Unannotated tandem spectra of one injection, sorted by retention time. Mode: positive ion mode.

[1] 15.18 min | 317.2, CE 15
strong (>30%): 58.3 78.4 87.7 109.1 112.1 117.2 146.1 160.4 178.1 189.1 202.1 217.1 223.6 257.2 272.1 273.1 294.7 295.7

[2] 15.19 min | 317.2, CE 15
strong (>30%): 159.1 172.1 189.1 189.1 203.1 254.2 272.1 272.6 273.1 294.7 294.7 295.2 306.4 317.2
medium (5-30%): 119.1 189.1 221.1 274.2

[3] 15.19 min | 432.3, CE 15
strong (>30%): 137.1 432.3
medium (5-30%): 80.0 103.1 103.8 109.0 125.1 136.1 138.1 182.1 193.1 222.2 249.2 387.2 388.2 388.2 390.2 432.2

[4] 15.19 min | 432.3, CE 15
strong (>30%): 432.3
medium (5-30%): 109.0 125.1 137.1 182.1 221.2 249.2 387.2 388.2 388.2
weak (<5%): 109.1 110.0 158.0 222.2 324.1 381.2 388.2 389.2

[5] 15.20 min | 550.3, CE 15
strong (>30%): 550.3
medium (5-30%): 83.1 96.0 109.1 117.8 123.0 126.1 132.4 142.2 165.1 175.8 266.2 333.5 444.9 506.2 506.2 507.2
weak (<5%): 414.4

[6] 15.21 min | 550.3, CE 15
strong (>30%): 550.3
medium (5-30%): 109.1 137.1 165.1 197.1 505.3 506.2 507.2
weak (<5%): 113.0 135.1 143.1 147.5 191.0 282.2 294.2 353.2 451.8 513.9

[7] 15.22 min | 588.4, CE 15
strong (>30%): 588.4
medium (5-30%): 112.9 191.1 303.2 306.2 378.2 405.3 441.2 467.9 500.5 546.3 557.3
weak (<5%): 136.4 363.5 384.7 442.2 450.8 575.9

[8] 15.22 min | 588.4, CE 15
strong (>30%): 588.4
medium (5-30%): 156.3 306.2 320.2 321.2 348.2 360.2 402.2 405.3 441.2 442.2 444.9 514.0 543.3 544.3 546.3 546.3 588.3

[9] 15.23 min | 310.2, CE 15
strong (>30%): 50.8 115.9 125.1 128.1 136.9 138.1 165.7 179.4 204.8 206.0 233.1 236.7 242.8 249.7 255.4 275.5 278.9 292.2

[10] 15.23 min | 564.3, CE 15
strong (>30%): 564.3
medium (5-30%): 108.1 137.1 193.0 210.7 226.7 239.1 264.3 285.4 330.1 365.1 396.7 487.1 504.3 519.3 522.3 533.2 548.6

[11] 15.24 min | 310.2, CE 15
strong (>30%): 157.1 195.1 205.1 232.1 238.2 249.1 265.1 266.1 266.1 283.8 287.7 287.7
medium (5-30%): 117.1 158.0 200.1 232.7 265.1 265.6

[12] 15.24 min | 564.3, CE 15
strong (>30%): 564.3
medium (5-30%): 99.0 112.1 157.1 159.1 166.1 180.5 211.1 388.0 420.9 504.3 519.3 521.3
weak (<5%): 97.1 113.1 165.1 359.2 429.2

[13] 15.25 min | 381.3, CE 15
strong (>30%): 381.3
medium (5-30%): 60.6 126.1 149.1 178.1 180.1 234.1 291.2 336.2
weak (<5%): 112.1 128.4 206.1 279.2 279.2 286.0 306.5 337.2 368.4

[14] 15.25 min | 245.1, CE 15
strong (>30%): 75.7 150.4 171.5 175.7 221.2 226.1 228.1 237.8 245.1
medium (5-30%): 106.7 115.0 135.0 135.1 182.8 208.9 219.1 219.1 245.1

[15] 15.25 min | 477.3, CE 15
strong (>30%): 432.2 477.3
medium (5-30%): 112.0 135.1 152.2 191.1 192.1 197.1 240.2 265.2 266.2 276.1 276.2 294.2 294.2 319.3 386.2 477.2

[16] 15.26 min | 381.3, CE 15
strong (>30%): 291.2 336.2 381.3
medium (5-30%): 126.1 178.1 180.1 206.1 225.2 234.1 236.1
weak (<5%): 84.1 95.1 150.1 152.1 166.1 206.1 279.2 337.2

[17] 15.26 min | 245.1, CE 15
strong (>30%): 116.5 134.1 135.0 145.4 189.5 192.0 195.0 245.1

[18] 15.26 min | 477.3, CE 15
strong (>30%): 432.2 477.3
medium (5-30%): 135.1 146.0 147.1 171.0 181.0 191.1 240.2 276.2 294.2 380.2 386.2 432.2 433.2 433.2 447.3 467.6

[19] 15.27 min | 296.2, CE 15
strong (>30%): 82.4 251.1 273.7 278.2
medium (5-30%): 51.2 70.5 71.8 79.0 93.6 128.0 135.5 152.1 180.4 229.6 242.6 251.6 272.6 275.1

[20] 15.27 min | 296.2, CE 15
strong (>30%): 112.1 148.1 161.5 191.1 214.2 242.1 251.1 251.6 260.8 274.2 296.2
medium (5-30%): 163.1 221.0 225.1 242.1 250.2 251.1 252.6

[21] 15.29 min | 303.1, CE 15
strong (>30%): 55.7 63.1 74.3 75.8 81.7 87.8 93.0 98.9 103.2 112.0 162.3 170.3 218.7 254.5 255.8 274.4 282.9 303.4

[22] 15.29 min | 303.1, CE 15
strong (>30%): 120.1 128.1 143.1 146.3 185.0 189.5 257.1 261.2 279.2 281.7
medium (5-30%): 85.9 122.7 163.1 191.1 194.1 239.8 249.2 261.5

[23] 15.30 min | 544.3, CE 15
strong (>30%): 499.2 544.3
medium (5-30%): 112.1 152.1 157.1 361.2 500.3 501.3
weak (<5%): 119.1 209.6 258.1 266.2 269.8 304.1 315.0 344.4 501.2 528.2

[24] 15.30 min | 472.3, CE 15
strong (>30%): 222.1 370.2 427.2 472.3
medium (5-30%): 143.2 164.1 164.1 174.1 204.1 224.2 250.1 271.4 274.2 307.2 308.2 352.2 429.2 472.3

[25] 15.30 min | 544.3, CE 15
strong (>30%): 499.2 544.3
medium (5-30%): 112.1 361.2 500.2
weak (<5%): 97.1 110.1 157.1 180.1 258.2 337.2 422.3 424.8 457.2 482.8 500.3 501.3 544.3

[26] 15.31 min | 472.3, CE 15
strong (>30%): 222.2 370.2 427.2 472.3
medium (5-30%): 136.1 204.1 204.1 205.1 250.1 266.1 281.2 307.2 352.2 371.2 372.2 392.7 430.2 450.8

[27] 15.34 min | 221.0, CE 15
strong (>30%): 176.1 192.0 221.0
medium (5-30%): 99.0 150.2 220.9

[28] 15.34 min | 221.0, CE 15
strong (>30%): 84.1 146.2 151.0 156.3 163.1 164.1 191.0 207.0 208.0 221.0
medium (5-30%): 148.1 150.1 221.0

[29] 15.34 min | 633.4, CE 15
strong (>30%): 633.4
medium (5-30%): 588.3 589.3
weak (<5%): 69.9 86.1 181.5 190.1 269.7 303.2 339.5 348.2 421.3 486.2 486.2 519.2 525.3 570.3 616.4

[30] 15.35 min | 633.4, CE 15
strong (>30%): 633.4
medium (5-30%): 486.2 487.2 543.3 588.3 589.3
weak (<5%): 82.9 251.6 302.2 348.2 352.4 419.2 425.4 428.2 434.8 534.5 591.3 624.1

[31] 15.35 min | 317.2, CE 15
strong (>30%): 272.1 294.7
medium (5-30%): 59.6 71.3 88.5 111.6 160.6 164.1 171.1 190.2 203.6 206.7 212.1 228.4 272.6 273.1 294.7 317.2

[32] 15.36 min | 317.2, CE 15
strong (>30%): 203.1 272.1 272.6
medium (5-30%): 67.8 87.6 112.1 160.6 161.1 176.1 205.1 212.1 212.1 265.6 274.2 294.7 294.7 295.2 317.2

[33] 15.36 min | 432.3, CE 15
strong (>30%): 137.1 432.3
medium (5-30%): 109.0 125.1 136.1 182.1 221.2 249.2 387.2 388.2
weak (<5%): 125.1 164.1 217.1 222.2 266.2 370.2 388.2 429.2

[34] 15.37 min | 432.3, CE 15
strong (>30%): 137.1 432.3
medium (5-30%): 109.0 125.1 138.1 182.1 221.2 249.2 387.2 387.2
weak (<5%): 70.1 80.0 183.1 222.1 222.2 294.2 388.2 388.2

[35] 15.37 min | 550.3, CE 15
strong (>30%): 550.3
medium (5-30%): 109.1 137.1 165.1 197.1 506.3
weak (<5%): 67.1 86.1 123.0 126.1 138.1 166.1 193.5 303.1 317.1 367.2 445.9 506.2

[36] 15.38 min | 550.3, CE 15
strong (>30%): 550.3
medium (5-30%): 165.1 505.3
weak (<5%): 109.7 123.0 135.0 137.1 138.1 153.0 163.1 169.1 170.1 177.0 183.1 294.2 506.2 506.3 510.7

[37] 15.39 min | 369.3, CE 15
strong (>30%): 112.1 130.1 159.9 222.1 267.2 279.2 324.2 335.2 369.3 369.3
medium (5-30%): 61.9 84.0 98.0 151.9 240.4 264.6 274.1 310.0

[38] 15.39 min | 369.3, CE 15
strong (>30%): 168.1 279.2 369.3
medium (5-30%): 55.9 112.1 123.1 137.1 138.1 166.1 171.6 196.1 234.6 235.1 249.3 267.2 281.7 302.8 342.2

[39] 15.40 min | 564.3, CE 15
strong (>30%): 564.3 564.3
medium (5-30%): 72.4 113.1 137.1 206.7 259.5 272.6 304.4 366.0 381.2 382.2 431.8 448.7 504.3 519.3 521.3 522.3

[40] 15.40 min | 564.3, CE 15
strong (>30%): 564.3
medium (5-30%): 109.1 126.1 165.1 183.1 183.2 237.2 355.2 403.2 504.3 520.3
weak (<5%): 98.1 102.6 138.1 369.2 369.4 385.2 519.3

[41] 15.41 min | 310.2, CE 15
strong (>30%): 53.6 76.1 77.5 92.2 96.7 105.4 118.3 124.7 126.1 133.9 147.2 162.0 196.1 218.6 247.3 265.2 268.2 287.7

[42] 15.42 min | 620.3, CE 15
strong (>30%): 620.3
medium (5-30%): 320.2 336.2 482.3 575.2 575.2 576.2 620.4
weak (<5%): 232.1 278.1 317.2 335.2 368.8 472.2 480.2 545.8 554.3 575.3

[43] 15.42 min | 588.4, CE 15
strong (>30%): 588.4
medium (5-30%): 86.1 196.1 247.1 303.2 303.2 355.5 381.3 408.3 432.3 453.3 486.3 499.3 543.3 544.3 546.3 580.1 588.3

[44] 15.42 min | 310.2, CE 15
strong (>30%): 77.0 135.1 170.6 172.0 178.1 181.1 194.2 196.6 230.6 249.2 254.0 264.5 310.2
medium (5-30%): 187.0 239.0 257.6 278.2 305.2

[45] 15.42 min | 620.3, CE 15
strong (>30%): 620.3
medium (5-30%): 160.1 211.1 232.1 317.2 335.2 560.2 575.2 576.3 578.2 620.3 620.4 620.4 620.4
weak (<5%): 472.2 473.2 574.3 583.4

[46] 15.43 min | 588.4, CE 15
strong (>30%): 588.4
medium (5-30%): 148.1 268.1 278.2 341.1 360.2 363.2 441.2 442.2 444.2 453.3 543.3 545.2 546.3
weak (<5%): 136.0 157.1 408.3 441.4

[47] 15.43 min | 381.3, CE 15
strong (>30%): 381.3
medium (5-30%): 86.1 112.1 138.1 150.1 178.1 180.1 180.1 206.1 219.2 234.1 273.2 279.2 291.2 291.2 311.5 336.2 336.2

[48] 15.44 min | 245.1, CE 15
strong (>30%): 69.0 87.9 110.1 123.0 163.1 163.1 188.1 213.6 232.3 240.5 245.1
medium (5-30%): 70.0 148.1 162.1 189.1 191.2 228.1 229.0

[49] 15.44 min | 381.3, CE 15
strong (>30%): 291.2 381.3
medium (5-30%): 126.1 149.1 150.1 178.1 178.1 206.1 225.2 234.1 236.1 263.2 279.2 336.2 336.2 381.2 381.3
weak (<5%): 337.2

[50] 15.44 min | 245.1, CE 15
strong (>30%): 58.4 70.8 103.0 120.1 157.1 202.0 202.1 231.1 245.1 245.1

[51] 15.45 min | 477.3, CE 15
strong (>30%): 432.2 477.3
medium (5-30%): 81.0 119.1 153.1 192.1 237.1 248.2 252.2 267.2 268.1 276.1 294.2 386.2 405.6 433.2 434.2 472.3

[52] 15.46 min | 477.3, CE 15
strong (>30%): 432.2 477.3
medium (5-30%): 107.7 138.1 163.1 191.1 257.8 266.2 276.1 277.2 294.2 294.2 361.9 414.2 432.2 433.2 434.7
weak (<5%): 363.0

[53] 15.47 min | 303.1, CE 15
strong (>30%): 53.0 65.2 74.9 77.5 118.6 119.7 123.7 134.1 137.0 146.2 151.3 170.4 190.0 206.1 218.2 229.6 299.9 303.1

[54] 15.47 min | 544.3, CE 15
strong (>30%): 499.2 544.3
medium (5-30%): 79.0 84.0 191.8 200.1 206.5 234.1 248.1 361.2 456.1 457.6 497.4 499.3 500.2 500.3 500.3 501.2

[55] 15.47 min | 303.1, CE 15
strong (>30%): 86.5 94.2 118.9 136.0 140.1 140.5 145.1 170.9 185.1 185.3 186.1 205.1 227.1 242.9 252.9 253.9 299.9 303.1

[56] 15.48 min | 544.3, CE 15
strong (>30%): 544.3
medium (5-30%): 111.0 112.1 211.0 276.2 309.7 316.2 353.2 361.2 448.8 481.7 499.2 499.3 501.3
weak (<5%): 69.7 362.2 521.7 544.3

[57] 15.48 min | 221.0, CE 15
strong (>30%): 50.6 50.7 53.4 66.4 80.6 102.6 107.6 110.1 114.5 124.1 125.7 143.4 153.0 158.4 165.0 176.9 207.0 211.6

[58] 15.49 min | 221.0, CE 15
strong (>30%): 117.0 191.0 207.0
medium (5-30%): 55.0 80.9 89.0 96.1 119.0 125.2 133.0 137.0 169.6 197.2 209.0

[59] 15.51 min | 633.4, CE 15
strong (>30%): 633.4
medium (5-30%): 486.2 588.3
weak (<5%): 83.4 88.5 159.5 190.0 277.8 390.7 400.6 415.9 468.7 469.2 479.6 487.2 510.1 531.3 615.4

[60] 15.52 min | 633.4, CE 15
strong (>30%): 633.4
medium (5-30%): 217.1 588.3
weak (<5%): 152.1 275.2 348.2 348.2 382.8 432.2 486.2 516.3 531.3 543.3 544.3 570.3 580.0 588.3 606.4

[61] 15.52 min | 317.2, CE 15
strong (>30%): 63.4 67.2 73.4 79.0 115.2 117.5 129.1 132.7 203.6 226.1 272.1 294.7 295.2
medium (5-30%): 50.2 61.9 161.9 223.6 289.3

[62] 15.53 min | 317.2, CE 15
strong (>30%): 52.1 86.1 99.1 121.0 146.6 176.7 181.6 211.7 251.0 272.1 272.6 277.0 284.9 286.2 294.7 294.7 312.4 317.2

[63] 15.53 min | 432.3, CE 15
strong (>30%): 137.1 432.3
medium (5-30%): 109.0 125.1 138.1 182.1 249.2 294.2 387.2 388.2 388.2
weak (<5%): 80.0 221.2 221.2 222.2 250.2 250.2 257.9

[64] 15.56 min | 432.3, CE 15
strong (>30%): 137.1 432.3
medium (5-30%): 109.0 125.1 182.1 222.1 249.2 387.2
weak (<5%): 80.0 110.1 138.1 165.1 172.1 221.1 221.2 250.2 388.2 388.2

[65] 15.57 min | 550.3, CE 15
strong (>30%): 550.3
medium (5-30%): 505.3 506.2
weak (<5%): 86.1 109.1 113.0 126.1 137.1 149.3 165.1 197.1 236.1 294.2 384.3 417.3 507.2 508.2 521.8

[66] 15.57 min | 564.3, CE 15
strong (>30%): 564.3
medium (5-30%): 109.1 123.0 137.1 165.1 519.3 521.3
weak (<5%): 126.1 138.1 169.1 216.2 278.9 280.2 304.1 472.4 488.9 546.3 564.3

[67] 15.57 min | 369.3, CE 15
strong (>30%): 168.1 369.3
medium (5-30%): 103.8 112.1 137.1 166.1 197.1 212.1 222.1 223.1 224.1 241.1 300.7 316.6 324.2 346.2 349.4 349.7

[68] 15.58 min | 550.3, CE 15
strong (>30%): 550.3
medium (5-30%): 294.2 505.3 506.2
weak (<5%): 97.1 119.1 137.1 165.1 170.1 191.1 268.2 303.1 345.1 367.2 432.3 490.9 532.3 550.3

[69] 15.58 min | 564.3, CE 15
strong (>30%): 564.3
medium (5-30%): 165.1 211.1 504.3 521.3
weak (<5%): 81.1 126.1 138.1 177.4 353.2 381.2 390.8 415.3 424.4 484.3 519.2 519.3 533.9

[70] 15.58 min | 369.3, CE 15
strong (>30%): 369.3
medium (5-30%): 112.1 123.1 152.1 166.1 168.1 169.1 190.1 200.0 222.1 228.6 279.2 324.2 325.2 325.2 350.2 350.2 364.2

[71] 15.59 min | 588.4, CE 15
strong (>30%): 588.4
medium (5-30%): 398.6 441.2 543.3 546.3 588.3
weak (<5%): 112.1 163.7 247.2 278.2 321.4 353.0 380.3 382.1 397.2 444.2 501.3 517.2

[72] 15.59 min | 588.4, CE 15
strong (>30%): 588.4
medium (5-30%): 210.1 247.1 405.3 408.3 441.2 442.2 476.1 498.3 499.3 501.3 543.3 546.3 582.9
weak (<5%): 236.2 301.2 486.3 588.3

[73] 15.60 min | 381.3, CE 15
strong (>30%): 291.2 381.3
medium (5-30%): 57.8 109.0 112.1 149.1 150.1 178.1 206.1 234.1 234.1 263.1 298.2 308.0 336.2 337.2 337.6 345.3

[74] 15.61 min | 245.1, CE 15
strong (>30%): 168.7 183.0 205.5 206.9 221.2 234.2 241.7 245.1
medium (5-30%): 72.2 108.5 121.1 155.1 164.0 172.9 189.3 196.0

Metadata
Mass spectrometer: Waters SYNAPT G2-S
